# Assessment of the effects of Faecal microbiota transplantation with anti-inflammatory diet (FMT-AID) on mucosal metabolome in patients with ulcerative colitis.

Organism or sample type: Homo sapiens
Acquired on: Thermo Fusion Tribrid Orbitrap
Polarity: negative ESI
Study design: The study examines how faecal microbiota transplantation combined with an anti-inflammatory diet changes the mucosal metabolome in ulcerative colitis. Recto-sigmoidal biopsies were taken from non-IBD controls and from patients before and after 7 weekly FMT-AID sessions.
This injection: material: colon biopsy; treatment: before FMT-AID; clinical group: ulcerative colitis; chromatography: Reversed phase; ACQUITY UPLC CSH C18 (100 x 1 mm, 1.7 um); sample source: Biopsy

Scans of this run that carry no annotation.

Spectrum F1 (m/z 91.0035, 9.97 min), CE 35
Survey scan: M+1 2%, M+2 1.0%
50.080 90
51.918 89
55.326 90
56.515 93
61.015 92
63.435 100

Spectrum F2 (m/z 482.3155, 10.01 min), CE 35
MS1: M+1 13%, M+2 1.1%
78.959 16
80.963 2
96.960 3
140.011 8
141.015 1
142.016 1
152.995 3
177.903 2
196.038 14
197.041 6
198.042 5
214.049 3
215.052 2
216.053 1
255.233 4
283.264 69
284.267 90
285.270 100
286.274 1
480.309 1
482.315 48

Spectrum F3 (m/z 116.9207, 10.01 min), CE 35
73.029 4
89.024 1
99.925 100
100.926 7

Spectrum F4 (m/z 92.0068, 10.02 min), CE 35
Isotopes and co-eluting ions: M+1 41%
50.401 84
50.465 78
51.585 80
53.134 94
54.259 87
57.698 91
59.190 85
66.236 83
72.436 100
75.605 85
85.462 87

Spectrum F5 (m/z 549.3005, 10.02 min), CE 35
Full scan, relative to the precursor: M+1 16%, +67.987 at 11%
73.029 3
78.959 12
100.933 1
120.131 1
140.011 5
152.996 4
196.038 13
197.041 3
214.048 3
283.264 54
284.267 100
305.770 1
480.310 6
481.313 43

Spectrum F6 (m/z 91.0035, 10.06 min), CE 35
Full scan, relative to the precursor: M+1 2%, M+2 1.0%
57.594 98
58.714 95
73.521 100

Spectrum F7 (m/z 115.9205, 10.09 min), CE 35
83.931 2
97.931 2
99.926 100
115.920 82

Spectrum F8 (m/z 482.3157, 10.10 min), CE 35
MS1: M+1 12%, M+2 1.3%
78.959 19
80.963 2
96.960 5
140.011 10
142.016 2
152.996 4
177.903 5
196.038 15
197.041 7
198.042 4
214.048 3
216.053 1
254.221 1
255.233 5
283.264 68
284.267 91
285.270 100
480.309 2
482.316 51

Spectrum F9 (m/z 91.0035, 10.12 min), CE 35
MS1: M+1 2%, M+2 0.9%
55.470 73
74.995 73
84.583 100

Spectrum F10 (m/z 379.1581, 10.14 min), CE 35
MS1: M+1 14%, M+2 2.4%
78.959 2
80.974 6
83.931 3
84.938 22
86.954 3
96.960 11
99.926 41
100.933 38
116.928 100
146.961 2
174.132 2
174.956 7
183.012 11
239.096 2
253.859 2
290.937 2
311.168 63
315.254 3
316.741 2
333.255 7
335.168 4
343.137 4
361.149 5
379.158 63

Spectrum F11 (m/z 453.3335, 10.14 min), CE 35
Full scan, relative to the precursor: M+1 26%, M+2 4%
57.976 10
78.959 26
96.960 51
100.934 10
104.928 9
152.996 27
297.093 8
363.164 12
375.747 10
380.124 11
407.280 100
408.284 13

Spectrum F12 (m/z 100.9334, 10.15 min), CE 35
59.915 7
83.930 48
100.933 100

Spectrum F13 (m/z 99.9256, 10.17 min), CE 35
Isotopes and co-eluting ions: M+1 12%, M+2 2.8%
54.478 25
57.654 26
61.723 25
75.964 28
78.184 26
90.235 29
99.925 100

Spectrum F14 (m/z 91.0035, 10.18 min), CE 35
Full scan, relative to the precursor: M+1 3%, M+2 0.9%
52.898 99
58.405 94
58.876 90
59.410 90
61.463 100
62.525 97
79.050 100

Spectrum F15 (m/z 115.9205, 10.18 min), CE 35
83.931 3
97.931 3
99.925 100
115.920 87

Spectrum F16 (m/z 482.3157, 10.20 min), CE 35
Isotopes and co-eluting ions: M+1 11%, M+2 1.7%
69.003 2
78.959 23
80.963 4
96.960 18
111.042 2
140.011 9
152.996 10
158.179 2
177.903 5
196.038 14
197.041 5
198.042 4
206.970 3
222.033 2
254.221 3
255.232 14
283.264 64
284.268 94
285.270 100
402.449 2
406.828 3
482.315 49

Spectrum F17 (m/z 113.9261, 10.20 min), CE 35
52.038 4
68.995 100
78.941 4
97.931 24
113.926 11

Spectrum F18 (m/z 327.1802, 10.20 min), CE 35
53.066 3
59.013 3
62.903 3
77.883 3
96.960 8
102.949 4
149.958 3
149.967 5
149.977 5
149.984 5
149.994 4
150.004 5
150.012 3
150.031 2
168.945 3
181.123 5
183.012 19
183.790 3
184.014 20
185.008 62
185.017 8
186.016 6
191.203 3
216.782 3
279.749 3
281.212 12
299.259 4
313.306 3
327.181 100

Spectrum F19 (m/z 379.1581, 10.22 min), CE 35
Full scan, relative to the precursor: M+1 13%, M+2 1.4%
61.988 3
78.959 2
80.974 5
84.938 22
96.064 2
96.960 10
99.925 42
100.933 39
116.928 100
146.961 6
174.956 13
183.003 2
183.012 9
218.913 2
311.168 71
317.158 2
333.256 5
343.137 5
349.949 2
361.147 5
379.158 67

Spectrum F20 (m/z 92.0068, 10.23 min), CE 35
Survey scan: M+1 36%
50.313 85
51.141 88
68.056 91
70.802 100
82.075 79
82.638 98
84.359 76

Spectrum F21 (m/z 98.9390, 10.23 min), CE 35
79.425 100
90.448 90
97.222 95

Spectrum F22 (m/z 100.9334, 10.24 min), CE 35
55.045 6
76.043 8
83.931 47
100.933 100

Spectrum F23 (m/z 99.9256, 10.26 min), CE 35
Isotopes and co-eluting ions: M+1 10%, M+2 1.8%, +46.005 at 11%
51.779 23
52.451 28
68.909 20
99.926 100

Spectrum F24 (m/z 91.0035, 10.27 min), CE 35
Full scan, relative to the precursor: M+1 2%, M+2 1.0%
50.194 99
50.386 88
51.004 91
54.514 87
61.191 90
64.026 83
71.627 91
81.464 100

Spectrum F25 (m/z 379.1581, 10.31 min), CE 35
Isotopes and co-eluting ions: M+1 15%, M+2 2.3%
55.907 2
71.016 2
80.974 7
82.955 2
83.930 4
84.938 14
96.960 10
99.926 18
100.933 22
116.928 54
146.961 12
150.879 2
174.956 27
183.012 18
237.058 2
243.246 2
258.795 2
311.148 4
311.168 100
311.189 2
333.257 6
335.167 2
361.148 5
379.158 39

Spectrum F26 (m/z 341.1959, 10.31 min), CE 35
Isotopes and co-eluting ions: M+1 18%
74.942 2
79.957 3
165.178 3
183.012 21
184.016 16
185.008 58
185.017 7
186.016 4
221.212 3
290.988 3
295.227 5
341.198 100

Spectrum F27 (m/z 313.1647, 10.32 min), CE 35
91.022 4
105.123 3
183.012 11
184.015 17
185.008 68
185.017 12
186.015 8
199.024 4
243.902 3
302.717 4
313.165 100

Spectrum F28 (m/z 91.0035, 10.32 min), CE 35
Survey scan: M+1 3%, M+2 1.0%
51.382 100
55.961 85
63.214 100
63.956 85
65.062 84
72.548 86

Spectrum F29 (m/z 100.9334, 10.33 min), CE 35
65.909 10
83.931 37
100.933 100

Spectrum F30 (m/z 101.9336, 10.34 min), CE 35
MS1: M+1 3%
83.931 100
99.991 48
101.934 60

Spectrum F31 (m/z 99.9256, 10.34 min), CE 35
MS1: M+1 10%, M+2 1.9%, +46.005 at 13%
50.475 20
51.872 20
56.388 22
62.974 20
76.736 23
99.926 100

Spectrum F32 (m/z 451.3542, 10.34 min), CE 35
58.086 2
78.959 13
110.985 6
167.011 12
185.022 4
196.038 2
205.887 2
212.038 2
253.217 3
254.221 6
283.264 100
284.267 5
334.011 2
389.354 4
451.354 35

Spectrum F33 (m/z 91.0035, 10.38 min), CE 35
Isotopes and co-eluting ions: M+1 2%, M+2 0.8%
53.897 99
55.932 100
67.335 96

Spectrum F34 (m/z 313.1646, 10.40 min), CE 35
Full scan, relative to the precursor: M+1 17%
59.014 4
86.036 2
183.012 14
184.015 13
185.008 64
185.017 10
186.016 6
199.023 3
313.165 100

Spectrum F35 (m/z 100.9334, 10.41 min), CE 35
58.079 7
67.096 8
72.990 8
77.023 8
80.946 8
83.931 41
89.055 9
100.933 100

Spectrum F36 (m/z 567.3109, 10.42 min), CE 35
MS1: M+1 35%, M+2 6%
100.933 100
115.920 2
130.944 60

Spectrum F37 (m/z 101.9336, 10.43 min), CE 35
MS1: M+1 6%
84.930 56
99.925 100
101.934 68

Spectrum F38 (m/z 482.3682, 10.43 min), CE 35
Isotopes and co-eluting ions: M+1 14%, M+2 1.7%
64.889 4
78.959 18
96.960 31
100.911 5
111.124 3
111.888 4
140.011 7
152.996 17
177.034 4
255.233 50
283.264 15
284.267 19
285.270 17
353.680 4
372.345 5
389.354 5
390.356 10
403.285 5
416.105 4
418.350 8
435.358 14
436.362 100

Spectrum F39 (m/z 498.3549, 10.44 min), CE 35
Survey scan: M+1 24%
61.988 100
257.227 1
301.217 5

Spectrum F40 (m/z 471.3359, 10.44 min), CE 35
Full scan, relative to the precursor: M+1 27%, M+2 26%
61.988 59
96.960 100
149.957 32
149.964 28
149.975 50
149.984 59
149.994 59
150.004 44
188.021 33
196.935 32
222.235 37
284.948 34
319.969 31
329.085 34
428.185 34
445.162 32
